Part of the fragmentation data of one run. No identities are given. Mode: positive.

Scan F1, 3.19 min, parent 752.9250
654.3652(174)
653.3621(442)
639.3547(89)
638.3514(243)
636.3423(138)
635.3521(177)
625.3654(61)
620.3393(58)
588.3010(299)
540.2770(88)
537.3015(82)
530.2947(58)
522.2636(82)
454.2426(97)
453.2413(350)
425.2442(111)
409.2373(60)
357.1759(57)
344.1714(691)
341.1538(73)
340.1512(307)
326.1957(68)
316.1749(150)
308.1848(66)
268.1499(54)
245.1108(77)
244.1126(55)
230.0960(84)
229.1374(136)
227.0860(138)
226.1007(183)
217.1155(100)
216.1228(126)
215.1199(999)
199.0867(59)
70.0264(69)

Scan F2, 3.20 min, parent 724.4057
724.4048(394)
628.3531(37)
627.3509(116)
610.3420(67)
609.3372(192)
581.3449(71)
512.2853(61)
484.2880(40)
482.2827(49)
481.2810(252)
480.2772(969)
399.1958(74)
383.2206(58)
366.2121(232)
365.2097(999)
342.1713(35)
338.2154(161)
337.2130(907)
326.1959(111)
268.1504(93)
252.1185(200)
246.1151(35)
245.1111(203)
244.1123(43)
240.1540(86)
229.1371(78)
217.1148(170)
211.1248(169)
184.1294(32)
183.1274(289)
155.0559(259)
70.0267(49)

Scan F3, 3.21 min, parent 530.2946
302.1372(46)
284.1254(81)
274.1400(33)
230.1399(158)
229.1367(999)
217.1145(37)
183.1268(42)
156.0594(48)
155.0560(503)
128.0607(31)
127.0576(373)
120.0509(79)
70.0267(121)

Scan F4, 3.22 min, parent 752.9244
655.3610(41)
654.3624(169)
653.3619(336)
639.3535(88)
638.3517(222)
637.3355(55)
636.3417(138)
635.3512(143)
625.3698(67)
620.3382(67)
588.3019(69)
540.2772(76)
537.2979(80)
523.2538(47)
522.2642(64)
454.2411(72)
453.2407(291)
425.2433(83)
409.2351(51)
391.2270(42)
357.1810(58)
344.1716(192)
341.1523(61)
340.1514(323)
331.1489(44)
316.1750(131)
308.1844(46)
244.1124(70)
230.0942(80)
229.1368(90)
227.0890(42)
226.1005(169)
217.1159(41)
216.1222(137)
215.1197(999)
70.0264(51)

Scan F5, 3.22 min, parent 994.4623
994.4582(201)
880.3975(90)
879.3948(169)
878.4075(77)
716.3262(56)
620.2753(197)
619.2740(524)
618.2889(304)
602.2539(67)
601.2609(146)
592.2795(57)
591.2773(206)
590.2916(69)
584.2342(71)
574.2526(68)
573.2656(70)
507.1848(80)
506.1865(313)
505.2002(197)
490.2662(64)
489.2653(247)
488.1750(66)
478.1877(82)
389.2115(55)
377.1804(228)
376.1778(999)
374.1975(63)
359.1113(224)
358.1264(154)
279.1195(110)
262.1111(120)
261.1083(741)
233.1111(311)
229.1373(90)
211.1241(58)
116.0397(59)

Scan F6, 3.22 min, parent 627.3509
627.3488(283)
624.0341(150)
531.2985(50)
530.2960(87)
399.1964(47)
385.2226(38)
384.2234(251)
383.2205(951)
365.2086(65)
337.2129(99)
287.1658(68)
286.1626(434)
270.1306(56)
252.1183(65)
246.1154(39)
245.1119(194)
244.1116(37)
240.1531(31)
230.1406(127)
230.0947(37)
229.1370(999)
218.1174(34)
217.1150(238)
211.1245(31)
183.1268(93)
155.0561(287)
127.0574(66)
120.0510(39)
70.0266(97)

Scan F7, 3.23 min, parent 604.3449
604.3392(75)
489.2782(160)
487.2623(91)
461.2822(73)
376.1896(268)
374.1732(93)
346.1777(109)
327.1996(75)
326.1963(335)
280.1326(115)
279.1313(725)
277.1451(92)
277.1153(155)
261.1186(254)
251.1343(216)
249.1185(219)
245.1102(82)
244.1129(133)
230.0954(72)
229.1359(376)
227.0839(71)
217.1128(99)
212.1266(102)
211.1246(782)
199.0867(76)
184.1299(99)
183.1264(778)
167.0397(147)
166.0371(999)
164.0563(85)
164.0211(128)
138.0382(131)
136.0484(163)
116.0397(227)
110.0394(189)
70.0262(138)

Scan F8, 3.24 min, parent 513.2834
486.2674(74)
473.2899(45)
472.2870(143)
456.2633(96)
455.2606(277)
428.2670(38)
427.2644(121)
375.2309(34)
358.2032(80)
355.1524(36)
343.1744(68)
342.1709(260)
246.1006(144)
245.0972(999)
227.0846(60)
217.1145(127)
209.0723(52)
199.1234(93)
195.0917(70)
172.1288(32)
171.1257(290)
167.0940(33)
148.0338(34)
126.0259(39)
120.0507(117)
84.0087(35)
72.0425(41)
70.0264(87)

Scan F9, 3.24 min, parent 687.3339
647.3046(67)
619.2726(31)
535.2197(48)
534.2171(136)
516.2059(46)
441.2473(64)
440.2447(222)
423.2166(31)
343.1874(45)
309.1331(50)
288.1053(92)
230.1393(145)
229.1367(999)
217.0627(186)
212.0833(187)
189.0658(36)
185.0702(37)
184.0851(36)
183.1267(43)
167.0572(77)
70.0266(69)

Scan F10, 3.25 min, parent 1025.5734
1025.5723(514)
829.4390(115)
828.4371(434)
827.4338(999)
783.4703(48)
782.4670(185)
781.4636(408)
682.3939(48)
654.4053(36)
653.4031(80)
584.3260(105)
583.3231(329)
555.3287(32)
486.2654(31)
472.2880(36)
455.2606(111)
373.1634(51)
355.1521(38)
342.1711(83)
245.0975(54)

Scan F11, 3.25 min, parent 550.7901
399.1956(66)
366.2126(67)
365.2096(251)
360.1822(38)
338.2158(83)
337.2133(353)
263.1238(95)
252.1185(115)
245.1115(104)
240.1537(37)
235.1266(180)
231.0982(129)
230.0956(999)
217.1146(125)
213.0679(143)
183.1271(156)
155.0561(123)
136.0479(198)
133.0323(60)
70.0266(93)

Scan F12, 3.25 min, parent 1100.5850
1100.5846(831)
872.4794(83)
871.4764(179)
840.4565(46)
839.4523(146)
838.4500(350)
741.3961(31)
610.3435(47)
609.3402(144)
596.3303(60)
595.3272(295)
594.3240(999)
577.2983(58)
440.2460(64)
399.1954(36)
366.2122(65)
365.2099(351)
360.1826(63)
338.2178(34)
337.2133(209)
263.1237(50)
245.1120(58)
230.0957(144)
217.1144(49)

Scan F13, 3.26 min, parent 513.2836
486.2670(67)
473.2902(52)
472.2879(145)
456.2641(100)
455.2602(313)
428.2674(47)
427.2646(140)
375.2312(38)
358.2039(87)
355.1520(39)
343.1745(70)
342.1714(297)
246.1010(139)
245.0974(999)
233.1478(32)
227.0844(59)
217.1149(138)
214.1199(30)
209.0723(57)
199.1232(85)
195.0917(86)
181.0749(32)
172.1289(43)
171.1256(292)
167.0939(51)
148.0341(41)
126.0259(42)
120.0508(145)
84.0086(41)
72.0429(57)
70.0266(114)

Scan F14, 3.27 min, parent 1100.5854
1100.5844(771)
872.4799(79)
871.4760(177)
840.4546(42)
839.4520(147)
838.4504(343)
610.3417(49)
609.3398(141)
596.3300(62)
595.3270(301)
594.3239(999)
577.2999(55)
440.2452(58)
399.1956(35)
366.2130(73)
365.2097(380)
360.1827(64)
338.2170(39)
337.2131(207)
263.1236(56)
252.1184(31)
245.1120(65)
230.0956(149)
217.1144(52)

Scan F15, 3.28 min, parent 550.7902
399.1944(72)
366.2122(66)
365.2091(241)
360.1825(42)
338.2170(82)
337.2130(355)
263.1233(89)
252.1179(112)
245.1118(109)
240.1532(47)
236.1296(34)
235.1264(169)
231.0983(132)
230.0953(999)
217.1143(124)
213.0677(142)
183.1269(163)
155.0560(134)
136.0478(191)
133.0321(59)
70.0266(102)

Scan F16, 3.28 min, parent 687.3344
685.3696(151)
647.3027(48)
633.8574(42)
587.8116(50)
535.2198(37)
534.2181(147)
516.2082(39)
441.2453(71)
440.2455(168)
423.2166(36)
385.2378(48)
326.1953(43)
312.1796(62)
309.1333(63)
288.1037(75)
282.0737(102)
263.1232(46)
245.1117(60)
244.1139(104)
230.1401(112)
230.0957(93)
229.1365(999)
217.0622(190)
215.1189(89)
213.1034(74)
212.0835(180)
211.1237(85)
197.1077(90)
189.0666(41)
185.0712(37)
184.0850(38)
183.1266(91)
167.0577(66)
120.0498(35)
116.0410(54)
70.0263(118)

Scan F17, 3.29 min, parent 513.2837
486.2672(68)
473.2896(45)
472.2871(138)
456.2632(112)
455.2605(302)
428.2684(46)
427.2635(159)
375.2291(38)
359.2044(36)
358.2031(100)
355.1529(37)
344.1733(45)
343.1737(73)
342.1716(321)
283.1140(44)
246.1012(137)
245.0975(999)
229.1375(36)
227.0845(116)
217.1146(162)
209.0723(76)
199.1228(90)
199.0868(77)
197.1064(42)
195.0917(90)
181.0743(43)
172.1290(45)
171.1259(312)
167.0937(44)
148.0344(45)
126.0254(77)
120.0510(175)
101.0377(43)
84.0084(50)
72.0432(64)
70.0265(184)

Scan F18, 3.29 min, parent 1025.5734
1025.5726(741)
926.5034(48)
830.4413(35)
829.4385(163)
828.4356(466)
827.4338(999)
783.4655(47)
782.4660(186)
781.4637(385)
683.3951(120)
682.3942(287)
654.4012(80)
653.4033(99)
585.3287(37)
584.3242(144)
583.3229(440)
555.3293(53)
554.3318(76)
486.2657(54)
472.2876(48)
472.2358(30)
456.2652(38)
455.2605(153)
427.2649(35)
373.1630(54)
355.1526(45)
344.1722(46)
342.1709(115)
245.0992(78)
197.1077(50)
169.1097(32)

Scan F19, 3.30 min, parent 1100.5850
1100.5829(702)
872.4782(84)
871.4760(187)
840.4498(46)
839.4530(164)
838.4495(335)
741.3953(34)
610.3403(56)
609.3397(154)
604.3174(32)
596.3287(85)
595.3257(332)
594.3239(999)
577.2963(61)
440.2458(63)
399.1948(47)
366.2114(83)
365.2099(446)
360.1818(71)
338.2169(41)
337.2131(240)
263.1244(62)
252.1180(39)
245.1117(81)
230.0959(158)
217.1139(70)

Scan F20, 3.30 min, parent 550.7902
512.2820(32)
439.2839(52)
400.1999(31)
399.1944(75)
366.2131(85)
365.2097(284)
360.1822(45)
342.1700(41)
338.2159(94)
337.2129(414)
326.1947(37)
263.1239(130)
252.1178(151)
245.1111(154)
244.1135(30)
240.1540(60)
236.1292(37)
235.1267(173)
231.0818(159)
230.0954(999)
229.1366(72)
218.1194(35)
217.1140(159)
215.1193(45)
213.1028(30)
213.0672(181)
211.1243(65)
183.1270(254)
155.0558(172)
137.0515(48)
136.0479(249)
133.0318(83)
120.0508(49)
116.0401(86)
86.0608(35)
70.0266(136)

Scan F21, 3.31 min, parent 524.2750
508.2397(150)
475.7433(178)
475.2412(573)
474.7390(771)
426.7065(142)
426.2099(575)
425.7021(410)
425.2016(737)
377.1754(192)
376.6751(355)
284.1832(140)
284.1129(185)
245.1115(289)
244.1143(169)
230.1388(129)
229.1368(999)
217.1143(300)
215.1187(156)
211.1257(134)
199.1228(203)
199.0895(128)
197.1079(669)
187.0838(168)
185.1427(137)
185.1063(250)
183.1264(310)
171.1264(483)
169.1098(695)
136.0502(146)
120.0509(162)
116.0398(375)
110.0393(150)
98.0261(172)
86.0608(340)
72.0427(136)
70.0263(715)

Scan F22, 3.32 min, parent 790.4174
790.4165(743)
627.3492(55)
562.2649(46)
531.2977(53)
530.2946(179)
505.2409(55)
408.1848(105)
399.1968(34)
390.1739(59)
385.2260(33)
384.2230(204)
383.2209(999)
365.2077(33)
337.2118(48)
287.1655(52)
286.1634(296)
270.1300(35)
262.1119(35)
261.1077(222)
252.1186(39)
245.1119(76)
234.1147(33)
233.1106(188)
230.1402(83)
229.1367(663)
217.1149(78)
155.0559(119)
136.0474(82)
120.0507(107)
70.0266(49)

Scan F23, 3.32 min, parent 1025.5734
1025.5726(999)
927.5039(67)
926.5021(140)
829.4417(97)
828.4337(171)
827.4320(310)
782.4649(69)
781.4635(131)
684.4013(65)
683.3964(299)
682.3925(771)
655.3978(32)
654.3971(104)
653.4019(34)
585.3277(48)
584.3242(126)
583.3232(358)
571.3563(34)
555.3312(70)
554.3323(137)
486.2665(66)
472.2884(36)
472.2354(91)
456.2672(37)
455.2590(133)
454.2245(59)
441.2441(74)
427.2642(35)
344.1729(138)
342.1710(92)
294.1697(28)
245.1079(57)
244.1136(31)
227.0839(30)
197.1078(113)
169.1101(91)

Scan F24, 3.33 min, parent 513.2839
486.2652(136)
472.2890(180)
456.2635(122)
455.2607(430)
441.2442(183)
427.2645(184)
413.2463(83)
375.2294(82)
358.2033(151)
345.1749(85)
344.1706(384)
342.1729(343)
326.1609(138)
284.1190(140)
283.1146(999)
255.1154(196)
246.1122(106)
245.1019(470)
239.1217(89)
229.1373(222)
229.1022(173)
227.0845(429)
217.1139(275)
209.0705(81)
199.0869(374)
197.1071(242)
195.0907(96)
183.1283(98)
183.0904(78)
171.1253(147)
169.1097(197)
120.0502(180)
116.0404(383)
86.0609(113)
84.0092(78)
70.0267(421)

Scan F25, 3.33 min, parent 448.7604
428.2667(200)
427.2651(460)
375.2302(90)
359.2000(88)
358.2038(277)
343.1722(261)
342.1712(902)
330.2071(89)
314.1741(71)
261.1415(82)
246.1163(122)
245.1118(565)
242.1302(98)
233.1476(126)
229.1344(90)
228.0883(94)
227.0840(459)
226.1013(224)
218.1189(88)
217.1146(493)
199.1239(294)
195.0922(324)
172.1289(105)
171.1255(999)
167.0951(212)
126.0259(154)
121.0529(82)
120.0504(843)
117.0440(85)
116.0399(977)
110.0394(73)
101.0383(119)
86.0610(296)
84.0088(246)
72.0422(215)
70.0267(180)

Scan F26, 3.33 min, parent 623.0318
623.0321(872)
558.0154(315)
541.0056(91)
540.0040(999)
478.9852(43)
477.9850(370)
475.9891(217)
457.9768(65)
455.9821(195)
415.9655(138)
413.9702(145)
393.9636(227)
373.9563(38)
351.9506(85)
331.9428(120)
329.9483(45)
291.9257(39)
289.9300(64)
287.9345(42)
269.9221(43)
201.1025(66)
125.9621(47)

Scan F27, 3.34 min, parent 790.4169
790.4161(666)
627.3546(45)
562.2651(51)
531.2993(59)
530.2952(151)
505.2424(55)
408.1850(79)
390.1715(50)
385.2260(37)
384.2236(193)
383.2208(999)
337.2136(75)
287.1663(33)
286.1628(320)
270.1295(37)
262.1112(30)
261.1080(224)
252.1189(37)
245.1116(100)
244.1128(64)
233.1106(186)
230.1402(77)
229.1369(684)
217.1141(75)
183.1268(45)
171.0399(35)
155.0561(143)
136.0476(97)
127.0573(43)
120.0504(107)
70.0263(52)

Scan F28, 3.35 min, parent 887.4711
887.4702(999)
773.4091(57)
772.4064(135)
745.4128(25)
744.4097(64)
724.4037(28)
628.3541(49)
627.3489(125)
562.2655(43)
528.2802(25)
512.2830(43)
505.2425(44)
484.2886(29)
482.2864(31)
481.2792(133)
480.2780(569)
408.1843(37)
390.1730(29)
383.2219(54)
366.2118(100)
365.2096(483)
338.2167(71)
337.2136(315)
326.1978(52)
268.1506(38)
261.1077(82)
252.1188(65)
245.1109(53)
233.1108(71)
229.1364(23)
217.1144(27)
211.1239(81)
183.1269(80)
155.0559(55)
136.0483(27)
120.0500(34)

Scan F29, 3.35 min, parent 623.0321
623.0313(895)
558.0146(337)
541.0051(85)
540.0037(999)
477.9846(386)
475.9889(226)
457.9774(75)
455.9819(191)
415.9653(126)
413.9698(153)
395.9576(42)
393.9630(239)
373.9575(48)
353.9467(41)
351.9505(88)
333.9385(47)
331.9430(120)
290.9134(45)
289.9299(62)

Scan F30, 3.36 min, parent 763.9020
657.3259(65)
656.3259(139)
609.3403(50)
413.1974(32)
395.1870(31)
365.2081(104)
360.1826(41)
357.2038(31)
337.2119(95)
326.1960(36)
263.1228(59)
245.1139(185)
244.1123(999)
235.1269(38)
230.0950(46)
229.1364(39)
227.0836(50)
217.1133(57)
147.0500(141)
70.0266(33)

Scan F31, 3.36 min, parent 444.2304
415.1908(59)
408.1872(119)
400.1980(51)
399.1952(154)
390.1748(55)
387.1975(52)
365.2106(82)
342.1733(62)
337.2108(274)
318.1296(99)
302.1376(80)
301.1775(66)
298.1657(62)
290.1365(50)
262.1120(58)
261.1079(236)
252.1169(93)
245.1120(273)
243.1326(56)
240.1550(75)
235.1263(56)
233.1106(265)
229.1361(144)
217.1145(313)
204.1170(53)
201.1024(123)
183.1269(224)
156.0597(50)
155.0560(350)
136.0479(324)
127.0591(99)
120.0507(229)
117.0429(53)
116.0399(999)
86.0614(121)
70.0265(294)

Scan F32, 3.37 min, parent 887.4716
887.4707(999)
773.4119(63)
772.4072(142)
744.4091(62)
628.3524(155)
627.3499(435)
562.2648(50)
530.2952(45)
512.2835(40)
505.2411(59)
481.2810(160)
480.2773(556)
408.1848(69)
399.1952(88)
384.2235(201)
383.2212(973)
366.2130(121)
365.2097(547)
360.1820(79)
338.2144(78)
337.2133(450)
326.1970(60)
286.1630(105)
268.1506(41)
263.1234(85)
261.1074(125)
252.1187(104)
245.1117(161)
233.1115(106)
229.1367(261)
217.1142(125)
211.1241(94)
183.1264(122)
155.0561(117)
136.0476(55)
120.0508(56)

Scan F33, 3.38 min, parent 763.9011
657.3253(52)
656.3249(131)
610.3420(31)
609.3388(61)
365.2097(99)
360.1821(42)
357.2039(39)
337.2137(104)
326.1968(52)
263.1241(42)
246.1171(30)
245.1140(200)
244.1122(999)
235.1266(36)
230.0946(46)
229.1363(43)
227.0839(57)
217.1135(49)
211.1255(32)
183.1280(35)
147.0506(132)

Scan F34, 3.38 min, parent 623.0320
623.0319(879)
558.0152(319)
541.0050(87)
540.0040(999)
477.9855(387)
475.9892(212)
457.9782(52)
455.9830(185)
415.9658(121)
413.9710(143)
393.9636(223)
373.9543(42)
351.9501(88)
331.9432(119)
290.9155(48)
289.9294(72)
269.9219(42)

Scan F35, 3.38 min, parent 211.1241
211.1242(694)
194.0959(76)
183.1274(362)
166.0980(60)
165.1131(57)
155.1302(114)
154.0482(999)
153.0383(65)
139.1010(82)
138.0997(544)
137.0426(55)
137.0070(57)
130.9731(82)
127.0580(93)
126.0494(74)
122.9941(52)
114.0586(269)
110.0324(48)
98.0260(568)
86.0614(197)
72.0050(72)
70.0265(529)

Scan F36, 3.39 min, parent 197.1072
197.1080(328)
180.0791(42)
169.1103(237)
154.0482(999)
153.0405(219)
152.0809(36)
141.1109(236)
137.0426(53)
132.9292(81)
124.0823(403)
120.9775(34)
111.9953(41)
100.0429(50)
98.9412(77)
98.0260(459)
72.0438(73)
70.0264(386)

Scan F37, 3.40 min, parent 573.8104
476.2418(39)
475.7420(206)
475.2402(681)
474.7393(999)
427.2132(60)
426.7132(174)
426.2113(304)
425.7051(50)
425.2028(90)
344.1718(41)
245.1118(35)
227.0836(32)
217.1148(66)
199.1231(151)
172.1291(51)
171.1254(385)
126.0258(31)
72.0428(55)
70.0268(118)

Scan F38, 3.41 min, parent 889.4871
889.4859(198)
887.4725(31)
790.4172(32)
628.3531(131)
627.3499(351)
530.2946(50)
399.1956(59)
385.2271(31)
384.2239(213)
383.2209(999)
365.2093(38)
360.1825(82)
337.2130(35)
286.1630(115)
263.1237(90)
245.1118(104)
235.1271(41)
230.1403(33)
229.1367(272)
217.1146(105)
155.0564(38)

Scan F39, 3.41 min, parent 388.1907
386.1654(108)
385.1630(101)
384.6598(132)
376.1599(103)
375.6526(123)
369.6591(116)
369.1606(386)
368.6625(561)
362.1555(144)
361.6527(323)
360.6592(134)
360.1522(200)
359.6600(219)
347.1629(115)
346.6639(174)
345.6649(104)
332.1655(105)
320.1349(271)
297.1313(333)
177.0804(183)
172.1283(141)
171.1257(999)
72.0429(513)
70.0267(331)

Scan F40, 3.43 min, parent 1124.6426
1124.6421(488)
929.5086(34)
928.5080(165)
927.5057(491)
926.5033(999)
783.4692(65)
782.4655(220)
781.4644(494)
682.3933(63)
654.4056(40)
653.4010(90)
585.3261(46)
584.3261(125)
583.3233(405)
555.3287(39)
486.2671(37)
472.2874(39)
472.2366(89)
455.2603(119)
454.2253(41)
344.1717(112)
342.1711(101)

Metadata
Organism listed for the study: Skin microbe isolates
Instrument: impact HD
Medium: TSB
Material: culture extract of skin isolate
Setting: human skin isolate
Extract: SPE HLB, 100% MeOH elution
Title: Human Skin Microbiome Isolates
Accession: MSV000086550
